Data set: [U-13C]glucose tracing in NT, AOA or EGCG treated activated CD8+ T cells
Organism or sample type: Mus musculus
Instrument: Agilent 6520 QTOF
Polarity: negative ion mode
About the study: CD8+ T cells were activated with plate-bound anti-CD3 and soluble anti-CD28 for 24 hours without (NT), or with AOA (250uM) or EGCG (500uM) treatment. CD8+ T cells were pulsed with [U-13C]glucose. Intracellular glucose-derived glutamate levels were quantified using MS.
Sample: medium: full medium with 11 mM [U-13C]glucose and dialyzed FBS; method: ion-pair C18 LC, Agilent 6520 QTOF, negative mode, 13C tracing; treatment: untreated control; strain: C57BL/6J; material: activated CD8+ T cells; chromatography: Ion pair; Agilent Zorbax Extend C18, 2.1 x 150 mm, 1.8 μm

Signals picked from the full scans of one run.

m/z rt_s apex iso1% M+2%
365.011 155 1.3e3 - -
473.005 155 1.3e3 - -
319.000 156 1.9e3 - -
327.005 156 1.5e3 - -
399.009 156 1.3e3 - -
357.002 156 1.9e3 - -
419.009 156 1.6e3 - -
242.993 156 1.4e3 - -
258.999 156 2.9e3 - -
407.006 156 1.4e3 - -
207.000 156 1.3e3 - -
378.999 157 1.5e3 - -
236.994 157 1.5e3 - -
328.999 157 1.3e3 - -
401.011 157 1.5e3 - -
397.009 157 1.3e3 - -
218.989 157 2.1e3 - -
356.999 157 1.8e3 - -
287.006 157 1.5e3 - -
457.007 157 1.2e3 - -
371.008 158 1.5e3 - -
343.003 158 2.1e3 - -
294.996 158 1.9e3 - -
146.017 158 1.6e3 - -
262.999 158 1.6e3 - -
180.991 158 1.8e3 - -
207.003 158 1.4e3 - -
401.005 158 1.5e3 - -
381.008 158 1.3e3 - -
333.009 159 1.5e3 - -
315.007 159 1.5e3 - -
202.994 159 1.2e3 - -
268.998 159 2.0e3 - -
369.003 159 1.6e3 - -
467.008 159 1.4e3 - -
242.994 159 1.3e3 - -
218.992 159 2.1e3 - -
387.011 159 1.3e3 - -
397.002 159 1.2e3 - -
323.006 159 2.1e3 - -
377.001 159 1.5e3 - -
299.003 159 1.4e3 - -
175.008 159 1.2e3 - -
327.001 160 1.7e3 - -
455.011 160 1.3e3 - -
326.998 160 1.9e3 - -
256.995 160 1.6e3 - -
317.005 160 1.5e3 - -
228.997 160 1.4e3 - -
313.003 160 1.4e3 - -
255.012 160 1.2e3 - -
331.000 160 1.8e3 - -
168.994 160 1.8e3 - -
103.030 160 1.5e3 - -
267.003 160 1.3e3 - -
457.012 160 1.2e3 - -
369.007 161 1.5e3 - -
225.001 161 1.4e3 - -
403.008 161 1.3e3 - -
349.003 161 1.4e3 - -
333.010 161 1.4e3 - -
238.999 161 1.2e3 - -
355.015 161 2.5e3 - -
159.007 161 1.6e3 - -
379.003 161 1.5e3 - -
223.010 161 1.4e3 - -
175.011 161 1.3e3 - -
247.000 161 1.6e3 - -
287.002 161 1.6e3 - -
274.997 161 1.5e3 - -
367.002 161 1.3e3 - -
212.996 161 1.3e3 - -
280.999 162 2.0e3 - -
351.003 162 1.7e3 - -
409.004 162 1.4e3 - -
260.998 162 1.2e3 - -
401.006 162 1.6e3 - -
395.002 162 1.5e3 - -
230.997 162 1.4e3 - -
347.001 162 1.3e3 - -
441.004 162 1.4e3 - -
257.000 162 1.4e3 - -
459.009 162 1.2e3 - -
445.008 162 1.2e3 - -
264.995 163 2.2e3 - -
162.991 163 2.0e3 - -
210.998 163 1.2e3 - -
337.007 163 1.6e3 - -
230.999 163 1.5e3 - -
228.999 163 1.5e3 - -
389.009 163 1.3e3 - -
236.994 163 1.3e3 - -
175.011 163 1.2e3 - -
207.000 163 1.2e3 - -
247.002 164 1.7e3 - -
238.994 164 1.3e3 - -
339.004 164 2.0e3 - -
319.001 164 1.9e3 - -
351.005 164 1.6e3 - -
278.997 164 1.3e3 - -
429.006 164 1.2e3 - -
337.011 164 1.7e3 - -
285.002 164 1.5e3 - -
383.010 164 1.4e3 - -
168.997 164 1.3e3 - -
377.000 164 1.3e3 - -
246.998 165 1.8e3 - -
328.998 165 1.6e3 - -
439.006 165 1.4e3 - -
419.014 165 1.4e3 - -
192.999 165 1.2e3 - -
354.052 165 2.1e3 - -
303.001 165 1.5e3 - -
417.008 165 1.4e3 - -
325.003 165 1.7e3 - -
280.997 165 1.6e3 - -
357.003 166 1.9e3 - -
223.005 166 1.3e3 - -
343.001 166 2.0e3 - -
337.006 166 1.6e3 - -
223.009 166 1.6e3 - -
381.000 166 1.5e3 - -
271.010 166 1.3e3 - -
395.005 166 1.5e3 - -
401.011 166 1.3e3 - -
170.993 166 1.2e3 - -
355.012 167 2.1e3 - -
294.999 167 1.8e3 - -
387.006 167 1.4e3 - -
225.002 167 1.3e3 - -
363.005 167 1.5e3 - -
274.998 167 1.3e3 - -
278.990 167 1.7e3 21 -
411.002 167 1.4e3 - -
431.005 167 1.4e3 - -
285.003 167 1.3e3 - -
413.003 167 1.7e3 - -
389.003 167 1.5e3 - -
103.003 168 2.3e3 - -
333.008 168 1.4e3 - -
264.994 168 2.2e3 - -
262.997 168 1.5e3 - -
383.012 168 1.3e3 - -
281.000 168 1.8e3 - -
315.007 168 1.5e3 - -
419.009 168 1.5e3 - -
286.999 168 1.5e3 - -
381.000 168 1.3e3 - -
299.002 168 1.2e3 - -
467.009 169 1.2e3 - -
224.999 169 1.3e3 - -
433.015 169 1.3e3 - -
268.995 169 2.0e3 - -
319.001 169 1.9e3 - -
347.001 169 1.3e3 - -
271.007 169 1.2e3 - -
377.003 169 1.2e3 - -
356.999 170 1.8e3 17 -
339.000 170 1.7e3 - -
313.006 170 1.3e3 - -
334.999 170 1.4e3 - -
192.998 170 1.3e3 - -
301.002 170 1.8e3 - -
333.005 170 1.6e3 - -
264.996 170 1.9e3 - -
223.008 170 1.3e3 - -
425.006 170 1.2e3 - -
324.999 171 1.8e3 - -
236.995 171 1.4e3 - -
457.008 171 1.3e3 - -
295.003 171 1.7e3 - -
191.008 171 1.6e3 - -
315.011 171 1.4e3 - -
238.998 171 1.3e3 - -
280.998 172 1.7e3 - -
274.997 172 1.5e3 - -
185.999 172 1.3e3 - -
383.011 172 1.4e3 - -
212.997 172 1.3e3 - -
207.002 172 1.2e3 - -
411.001 172 1.2e3 - -
311.001 172 1.4e3 - -
251.001 172 1.9e3 - -
415.009 172 1.3e3 - -
349.003 172 1.3e3 - -
300.999 173 1.8e3 - -
253.000 173 1.7e3 - -
191.005 173 1.6e3 - -
395.003 173 1.6e3 - -
223.012 173 1.4e3 - -
415.015 173 1.4e3 - -
266.999 173 1.5e3 - -
287.000 173 1.6e3 - -
453.008 173 1.3e3 - -
463.014 173 1.2e3 - -
162.990 174 2.1e3 - -
330.999 174 1.7e3 - -
439.007 174 1.6e3 - -
328.995 174 1.5e3 - -
159.008 174 1.4e3 - -
